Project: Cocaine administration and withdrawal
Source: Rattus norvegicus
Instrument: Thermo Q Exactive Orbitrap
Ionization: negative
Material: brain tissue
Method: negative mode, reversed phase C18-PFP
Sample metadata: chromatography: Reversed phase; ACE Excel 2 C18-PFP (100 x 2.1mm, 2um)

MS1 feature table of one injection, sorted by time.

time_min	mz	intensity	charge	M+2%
3.74	879.1	5.8e3	1	-
3.74	806.3	1.8e4	-	-
3.74	805.6	1.1e4	-	-
3.74	905.3	1.0e4	1	-
3.74	589.4	5.6e3	1	-
3.74	362.2	5.0e3	-	-
3.75	997.9	2.8e4	1	-
3.75	948.5	5.1e3	-	-
3.76	241.1	2.0e4	1	-
3.76	751.5	1.0e4	-	-
3.77	601.2	7.8e3	-	-
3.77	228.9	6.5e3	-	-
3.77	947.6	5.1e3	-	-
3.78	802.2	2.4e4	1	7
3.78	820.5	5.0e3	1	-
3.78	641.6	1.1e4	-	-
3.78	198.1	8.6e3	-	-
3.78	397.2	6.9e3	-	-
3.79	830.8	2.4e4	-	-
3.79	397.1	7.9e3	-	-
3.79	430.3	6.1e3	-	-
3.80	973.7	1.4e4	1	-
3.80	780.0	1.2e4	-	-
3.80	764.7	7.8e3	-	-
3.80	984.7	6.9e3	1	-
3.80	850.4	5.5e3	-	-
3.81	969.3	7.8e3	1	-
3.81	454.3	6.8e3	1	-
3.81	994.3	5.7e3	1	-
3.82	614.9	2.3e4	-	-
3.82	820.1	1.2e4	-	-
3.82	250.9	5.5e3	-	-
3.83	479.3	5.9e3	-	-
3.83	228.2	4.9e3	-	-
3.83	281.2	1.6e4	1	-
3.83	657.4	7.9e3	-	-
3.83	532.5	6.3e3	-	-
3.84	665.8	3.5e4	-	-
3.84	988.3	1.9e4	-	-
3.84	698.3	8.2e3	-	-
3.85	666.3	1.7e4	-	-
3.85	601.4	8.7e3	1	-
3.85	494.2	7.9e3	-	-
3.85	249.1	6.6e3	-	-
3.86	987.8	3.0e4	-	-
3.86	364.2	2.4e4	1	-
3.86	708.2	1.6e4	1	-
3.86	363.1	9.8e3	-	-
3.86	944.5	7.7e3	-	-
3.87	749.1	2.3e4	-	-
3.87	998.7	1.3e4	1	-
3.87	987.4	1.1e4	-	-
3.87	570.3	7.5e3	1	-
3.87	860.6	6.9e3	-	-
3.87	317.2	6.0e3	-	-
3.87	762.1	5.1e3	-	-
3.88	346.2	1.7e4	1	-
3.88	599.1	1.1e4	-	-
3.88	762.5	1.1e4	1	-
3.88	609.8	9.2e3	-	-
3.88	996.3	5.0e3	-	-
3.88	477.4	3.2e4	1	-
3.88	650.5	1.9e4	1	-
3.88	499.2	1.3e4	-	-
3.89	813.4	1.6e4	-	-
3.89	744.8	7.0e3	-	-
3.89	493.3	5.5e3	-	-
3.90	411.3	9.7e3	-	-
3.91	250.7	2.4e4	1	-
3.91	796.8	9.0e3	-	-
3.91	869.1	6.5e3	-	-
3.91	430.3	6.0e3	-	-
3.92	796.2	3.1e4	1	-
3.92	885.2	1.1e4	1	-
3.92	150.0	6.5e3	-	-
3.92	350.3	5.9e3	-	-
3.92	269.2	5.6e3	-	-
3.92	852.6	1.3e4	-	-
3.92	483.3	8.4e3	1	22
3.92	228.2	8.3e3	-	-
3.92	373.3	7.3e3	-	-
3.92	309.2	5.2e3	-	-
3.93	639.4	8.4e3	1	-
3.93	436.3	7.3e3	-	-
3.93	692.5	6.0e3	1	-
3.93	809.4	5.8e3	-	-
3.93	851.6	5.2e3	-	-
3.94	586.1	7.8e3	1	-
3.94	809.8	5.2e3	-	-
3.95	853.4	5.6e3	-	-
3.96	980.9	2.5e4	1	-
3.96	265.1	1.6e4	1	-
3.96	544.1	1.2e4	1	-
3.96	920.5	5.4e3	1	-
3.97	629.7	1.6e4	1	-
3.97	787.3	1.6e4	-	-
3.97	584.7	1.5e4	-	-
3.97	975.3	1.3e4	-	-
3.97	974.8	2.3e4	-	-
3.97	834.3	1.1e4	1	-
3.97	469.3	9.3e3	1	25
3.98	838.1	2.1e4	1	-
3.98	670.4	1.8e4	-	-
3.98	274.2	1.6e4	1	-
3.98	242.2	1.4e4	-	-
3.98	895.4	7.6e3	-	-
3.98	834.7	5.2e3	-	-
3.99	298.2	8.7e3	-	-
3.99	403.3	6.5e3	-	-
4.00	444.3	1.3e4	1	20
4.00	225.1	7.4e3	1	-
4.01	350.2	5.7e3	-	-
4.02	791.5	6.3e3	-	-
4.02	851.3	5.4e3	-	-
4.02	481.3	5.0e3	-	-
4.02	282.2	5.9e3	-	-
4.02	392.3	5.6e3	-	-
4.03	883.6	2.1e4	1	25
4.03	766.4	1.5e4	1	-
4.03	806.9	6.3e3	-	-
4.03	228.3	5.6e3	-	-
4.04	930.7	2.3e4	-	-
4.04	940.7	1.1e4	1	-
4.04	939.6	7.5e3	-	-
4.05	332.1	2.5e4	1	17
4.05	442.3	1.4e4	1	-
4.05	251.0	6.1e3	-	-
4.05	415.3	5.4e3	-	-
4.05	825.4	5.0e3	-	-
4.06	890.3	9.9e3	-	-
4.06	794.8	6.5e3	-	-
4.06	297.3	5.3e3	-	-
4.06	215.2	5.2e3	-	-
4.06	279.3	1.5e4	-	-
4.06	794.4	1.5e4	-	-
4.06	253.1	8.9e3	1	-
4.06	281.2	8.4e3	-	-
4.06	204.1	6.1e3	-	-
4.07	845.3	2.3e4	1	-
4.07	355.2	8.9e3	-	-
4.07	781.2	8.2e3	-	-
4.08	155.2	1.5e4	-	-
4.09	984.3	1.4e4	-	-
4.09	410.2	1.0e4	-	-
4.09	983.5	6.4e3	-	-
4.09	271.2	1.5e4	1	-
4.09	614.7	9.5e3	-	-
4.09	985.0	6.1e3	-	-
4.09	313.3	5.7e3	-	-
4.09	571.2	5.1e3	-	-
4.10	615.0	1.1e4	-	-
4.10	706.0	6.1e3	-	-
4.10	328.2	5.1e3	-	-
4.11	531.3	3.1e4	1	27
4.11	592.9	1.3e4	-	-
4.11	321.2	1.1e4	1	-
4.11	637.2	8.3e3	-	-
4.11	399.3	7.2e3	-	-
4.11	200.2	5.7e3	-	-
4.12	274.2	2.8e4	1	-
4.12	773.7	1.1e4	-	-
4.12	532.2	8.4e3	-	-
4.12	525.3	7.7e3	1	-
4.12	629.1	7.5e3	-	-
4.12	529.3	5.7e3	-	-
4.12	340.4	5.5e3	-	-
4.12	607.3	5.2e3	-	-
4.13	838.9	1.3e4	-	-
4.13	442.3	8.9e3	-	-
4.13	879.6	7.0e3	1	-
4.13	930.3	6.6e3	1	-
4.13	544.3	6.5e3	1	-
4.13	771.2	6.0e3	1	-
4.13	841.9	5.0e3	-	-
4.13	296.8	2.5e4	-	-
4.13	141.1	1.4e4	1	-
4.13	616.3	1.3e4	1	15
4.13	869.8	9.1e3	1	-
4.13	305.2	8.4e3	-	-
4.13	930.0	6.5e3	1	-
4.14	906.3	2.0e4	1	-
4.14	294.2	6.6e3	-	-
4.14	679.7	6.6e3	-	-
4.14	417.3	6.6e3	-	-
4.15	197.1	1.1e4	-	-
4.15	127.0	6.9e3	1	-
4.15	696.1	5.7e3	-	-
4.15	763.1	5.3e3	-	-
4.16	432.3	6.0e3	-	-
4.17	949.9	6.5e3	1	-
4.17	253.2	5.3e3	-	-
4.17	466.3	1.2e4	-	-
4.17	549.8	7.6e3	1	-
4.18	791.4	1.2e4	1	-
4.18	250.8	1.1e4	-	-
4.18	502.2	9.2e3	-	-
4.18	314.3	6.2e3	-	-
4.19	589.4	6.9e3	-	-
4.19	528.4	5.2e3	-	-
4.20	332.2	7.6e3	1	-
4.20	535.4	5.0e3	-	-
4.21	257.2	8.5e3	-	-
4.21	493.4	7.8e3	1	-
4.21	235.2	7.3e3	-	-
4.21	471.4	2.8e4	1	-
4.21	385.1	1.7e4	1	-
4.21	495.3	5.3e3	-	-
4.22	468.3	9.9e3	-	-
4.23	872.1	1.1e4	-	-
4.23	307.2	6.9e3	-	-
4.24	414.3	3.1e4	1	-
4.24	871.6	7.9e3	-	-
4.24	653.9	5.0e3	-	-
4.24	206.8	9.7e3	-	-
4.24	719.7	7.1e3	-	-
4.24	310.2	5.7e3	-	-
4.24	436.3	5.1e3	-	-
4.25	720.0	1.5e4	-	-
4.26	803.9	2.6e4	-	-
4.26	413.4	1.1e4	-	-
4.27	804.4	1.4e4	-	-
4.27	602.7	1.0e4	-	-
4.28	281.2	2.4e4	1	-
4.28	431.3	1.8e4	1	-
4.28	357.2	9.0e3	-	-
4.28	253.2	5.5e3	-	-
4.28	777.8	7.5e3	-	-
4.28	598.5	5.3e3	-	-
4.29	434.2	9.0e3	-	-
4.30	571.4	9.2e3	1	-
4.31	347.2	8.5e3	-	-
4.31	274.2	6.3e3	-	-
4.31	502.3	5.9e3	-	-
4.31	329.2	5.4e3	-	-
4.31	348.3	5.2e3	-	-
4.32	471.4	1.0e4	1	-
4.32	299.1	7.8e3	-	-
4.32	565.0	5.4e3	-	-
4.32	404.3	7.1e3	1	-
4.33	487.3	1.0e4	-	-
4.33	811.2	7.3e3	-	-
4.34	414.3	1.2e4	-	-
4.34	314.1	9.4e3	1	16
4.34	467.2	7.8e3	-	-
4.34	397.3	7.3e3	-	-
4.35	423.3	2.7e4	1	13
4.35	410.3	1.6e4	1	-
4.35	211.2	7.8e3	-	-
4.35	477.3	5.5e3	-	-
4.36	745.5	7.3e3	1	-
4.36	252.1	1.3e4	-	-
4.36	351.2	1.0e4	1	-
4.36	329.3	6.2e3	-	-
4.36	495.6	5.7e3	-	-
4.37	226.2	1.3e4	-	-
4.37	227.2	1.0e4	-	-
4.37	242.1	8.4e3	-	-
4.37	342.2	6.6e3	-	-
4.37	373.3	5.9e3	-	-
4.37	161.0	5.7e3	-	-
4.39	206.2	9.3e3	-	-
4.39	334.7	5.7e3	-	-
4.39	341.5	4.9e3	-	-
4.39	637.3	6.6e3	1	-
4.39	519.3	5.3e3	-	-
4.40	413.2	1.2e4	-	-
4.40	615.3	5.7e3	1	-
4.40	707.4	5.0e3	1	-
4.41	331.2	2.3e4	1	-
4.42	297.3	1.4e4	1	-
4.42	346.0	1.2e4	-	-
4.42	330.2	7.0e3	-	-
4.42	955.1	1.1e4	1	-
4.44	971.3	5.5e3	-	-
4.45	970.7	1.4e4	1	-
4.45	187.1	9.0e3	-	-
4.45	809.2	4.9e3	-	-
4.46	493.3	3.3e4	1	-
4.46	235.2	2.2e4	-	-
4.46	808.8	1.5e4	-	-
4.46	304.2	1.3e4	1	15
4.46	466.3	9.9e3	-	-
4.46	154.1	8.3e3	-	-
4.46	239.1	7.6e3	-	-
4.49	356.7	7.6e3	-	-
4.50	943.8	1.2e4	-	-
4.50	955.3	8.1e3	1	25
4.50	944.5	6.0e3	-	-
4.50	954.6	5.4e3	-	-
4.51	621.1	8.7e3	-	-
4.51	449.4	6.9e3	-	-
4.51	966.7	5.6e3	-	-
4.52	235.3	2.8e4	-	-
4.52	515.3	2.7e4	1	15
4.52	528.3	1.8e4	1	18
4.52	550.3	1.1e4	1	27
4.52	598.8	1.1e4	-	-
4.52	263.7	9.7e3	-	-
4.52	447.4	5.8e3	-	-
4.52	228.4	5.7e3	-	-
4.52	600.1	5.3e3	1	-
4.53	424.3	2.5e4	-	-
4.53	392.3	8.5e3	-	-
4.53	446.3	8.1e3	-	-
4.54	166.2	1.6e4	-	-
4.54	355.2	1.4e4	-	-
4.54	356.4	9.8e3	-	-
4.54	367.2	8.6e3	-	-
4.54	281.2	5.9e3	-	-
4.54	989.4	5.6e3	-	-
4.54	461.2	5.6e3	-	-
4.54	268.0	5.1e3	-	-
4.54	444.2	2.5e4	1	-
4.54	466.3	5.4e3	-	-
4.55	341.3	2.1e4	1	-
4.55	425.1	1.1e4	-	-
4.55	436.3	7.9e3	-	-
4.55	761.6	6.0e3	-	-
4.55	607.3	5.3e3	-	-
4.56	211.1	1.6e4	-	-
4.56	951.8	1.2e4	1	-
4.56	246.1	7.2e3	-	-
4.56	325.3	5.1e3	-	-
4.57	174.3	7.6e3	-	-
4.57	285.3	4.9e3	-	-
4.57	215.2	8.8e3	-	-
4.57	505.4	7.1e3	-	-
4.58	283.2	1.1e4	1	-
4.58	356.8	1.1e4	-	-
4.58	950.7	5.8e3	-	-
4.59	403.3	9.4e3	1	-
4.59	307.2	9.0e3	-	-
4.61	446.3	6.2e3	-	-
4.61	476.3	5.6e3	1	-
4.61	262.1	1.4e4	-	-
4.61	264.2	5.7e3	-	-
4.62	452.3	1.3e4	-	-
4.62	474.3	9.2e3	-	-
4.62	278.2	6.6e3	-	-
4.62	366.2	6.4e3	-	-
4.62	558.9	5.4e3	-	-
4.62	388.3	5.4e3	-	-
4.62	468.4	5.3e3	-	-
4.62	419.2	5.2e3	-	-
4.63	239.2	2.9e4	1	-
4.63	356.4	6.2e3	-	-
4.63	187.1	6.0e3	-	-
4.63	328.5	4.9e3	-	-
4.64	621.5	2.7e4	1	-
4.64	424.3	8.0e3	-	-
4.64	310.4	7.8e3	-	-
4.64	586.5	1.5e4	-	-
4.64	610.4	9.8e3	-	-
4.64	463.4	7.9e3	1	-
4.64	267.2	5.9e3	-	-
4.64	876.4	5.2e3	-	-
4.65	399.0	1.9e4	1	-
4.65	609.2	1.3e4	-	-
4.65	421.1	1.0e4	-	-
4.65	504.9	9.7e3	-	-
4.65	631.1	8.6e3	-	-
4.65	338.2	7.1e3	-	-
4.65	236.2	6.0e3	-	-
4.65	221.1	5.8e3	-	-
4.65	737.0	5.7e3	-	-
4.65	653.3	5.6e3	-	-
4.65	940.0	5.1e3	-	-
4.65	413.2	5.0e3	-	-
4.66	587.2	1.7e4	-	-
4.66	227.2	1.4e4	-	-
4.66	649.4	1.0e4	1	-
4.66	627.1	9.0e3	-	-
4.66	872.6	7.5e3	-	-
4.66	667.5	6.4e3	-	-
4.66	754.8	5.1e3	-	-
4.66	987.3	5.1e3	-	-
4.66	149.1	4.9e3	-	-
4.67	417.0	2.8e4	1	-
4.67	299.3	2.3e4	1	-
4.67	667.2	2.0e4	1	19
4.67	689.4	1.4e4	1	20
4.67	645.0	8.8e3	1	-
4.67	628.2	6.5e3	-	-
4.67	431.1	6.1e3	-	-
4.67	473.2	5.8e3	-	-
4.67	947.0	5.1e3	-	-
4.67	787.2	5.1e3	1	-
4.67	391.1	5.0e3	-	-
4.67	439.2	2.2e4	1	-
4.67	241.2	1.7e4	-	-
4.67	522.8	1.2e4	1	-
4.67	375.1	8.1e3	-	-
4.67	901.3	7.3e3	1	27
4.67	795.4	6.5e3	1	-
4.67	629.1	5.3e3	-	-
4.67	373.2	5.3e3	-	-
4.67	962.3	5.1e3	-	-
4.67	626.6	4.9e3	-	-
4.68	414.2	6.3e3	-	-
4.68	545.2	5.7e3	-	-
